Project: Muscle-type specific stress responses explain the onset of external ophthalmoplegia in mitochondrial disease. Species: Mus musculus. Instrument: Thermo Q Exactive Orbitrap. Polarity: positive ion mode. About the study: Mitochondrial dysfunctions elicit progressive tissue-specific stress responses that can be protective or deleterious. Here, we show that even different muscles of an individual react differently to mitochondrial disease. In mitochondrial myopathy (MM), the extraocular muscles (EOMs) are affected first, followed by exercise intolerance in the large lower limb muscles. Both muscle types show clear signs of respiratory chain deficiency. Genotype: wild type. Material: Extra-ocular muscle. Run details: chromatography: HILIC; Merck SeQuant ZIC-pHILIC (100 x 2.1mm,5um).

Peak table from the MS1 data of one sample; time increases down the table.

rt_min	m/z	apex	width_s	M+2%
11.46	212.084	2.3e5	23	-
11.46	171.096	1.7e5	30	-
11.46	419.315	1.7e5	23	-
11.46	257.153	1.5e5	10	-
11.46	188.128	1.4e5	10	-
11.46	492.192	1.4e5	8	-
11.46	298.097	1.3e5	19	-
11.46	428.176	1.3e5	5	-
11.46	180.062	1.2e5	8	-
11.48	418.155	1.4e6	10	14
11.48	176.095	7.6e5	12	-
11.48	315.059	5.0e5	9	-
11.48	487.116	1.8e5	10	-
11.48	232.093	1.2e5	14	-
11.50	176.111	4.6e5	15	-
11.50	115.087	3.0e5	12	-
11.50	615.154	2.2e5	12	-
11.50	299.258	1.5e5	40	-
11.50	387.190	1.4e5	9	-
11.50	204.123	1.2e5	12	-
11.50	120.091	1.2e5	19	-
11.50	150.128	1.1e5	13	-
11.50	171.101	9.3e4	7	-
11.52	88.076	1.2e6	44	-
11.52	260.053	6.5e5	12	-
11.52	113.071	6.5e5	13	-
11.52	191.066	3.7e5	12	-
11.52	145.050	3.3e5	21	-
11.52	160.074	2.1e5	12	-
11.52	218.150	1.9e5	9	-
11.52	246.037	1.9e5	7	-
11.52	85.028	1.8e5	7	-
11.52	351.199	1.6e5	5	-
11.53	194.085	2.3e6	89	-
11.53	171.113	2.1e6	725	-
11.53	190.107	9.0e5	120	-
11.53	177.100	8.8e5	10	-
11.53	136.022	4.9e5	138	-
11.53	152.049	3.6e5	12	-
11.53	133.097	3.5e5	13	-
11.53	89.115	2.9e5	16	-
11.53	241.031	2.9e5	6	-
11.53	246.156	2.6e5	12	-
11.53	159.069	2.5e5	7	-
11.53	158.092	2.5e5	9	-
11.53	159.071	2.1e5	5	-
11.53	200.103	2.0e5	12	-
11.53	277.139	2.0e5	8	-
11.53	130.098	1.7e5	13	-
11.53	332.156	1.5e5	12	-
11.53	124.059	1.1e5	9	-
11.53	234.077	1.1e5	9	-
11.55	325.113	1.7e6	21	-
11.55	171.005	1.5e6	10	-
11.55	255.064	4.7e5	9	-
11.55	188.032	3.9e5	10	-
11.55	262.103	3.3e5	28	-
11.55	381.079	2.9e5	13	-
11.55	324.129	2.2e5	9	-
11.55	114.055	1.3e5	17	-
11.55	273.119	1.3e5	8	-
11.55	196.080	1.2e5	34	-
11.55	239.034	1.0e5	8	-
11.57	70.065	9.0e5	15	-
11.57	342.139	7.4e5	22	-
11.57	365.105	4.9e5	13	-
11.57	58.065	4.5e5	7	-
11.57	164.107	3.4e5	19	-
11.57	513.121	2.7e5	8	-
11.57	212.032	1.9e5	10	-
11.57	141.066	1.4e5	15	-
11.57	518.219	1.1e5	10	-
11.59	85.028	2.1e5	6	-
11.59	212.106	1.8e5	6	-
11.59	176.067	1.8e5	8	-
11.59	401.060	9.7e4	6	-
11.61	223.119	4.1e5	9	-
11.61	282.118	1.3e5	13	-
11.61	516.091	1.2e5	5	-
11.63	388.181	8.9e5	23	-
11.63	428.038	8.5e5	14	-
11.63	519.053	5.9e5	10	-
11.63	163.060	3.9e5	19	-
11.63	270.100	3.8e5	13	-
11.63	272.089	2.5e5	10	-
11.63	212.086	1.9e5	13	-
11.63	224.103	1.9e5	10	-
11.63	481.096	1.6e5	12	-
11.63	343.143	1.4e5	16	-
11.63	73.040	1.0e5	8	-
11.65	235.092	5.9e5	12	-
11.65	524.150	5.1e5	9	-
11.65	103.131	3.4e5	19	-
11.65	521.068	3.2e5	14	-
11.65	101.035	2.6e5	12	-
11.65	424.086	1.9e5	17	-
11.65	119.058	1.7e5	10	-
11.65	482.092	1.4e5	8	-
11.65	443.134	1.3e5	16	-
11.65	454.097	1.2e5	9	-
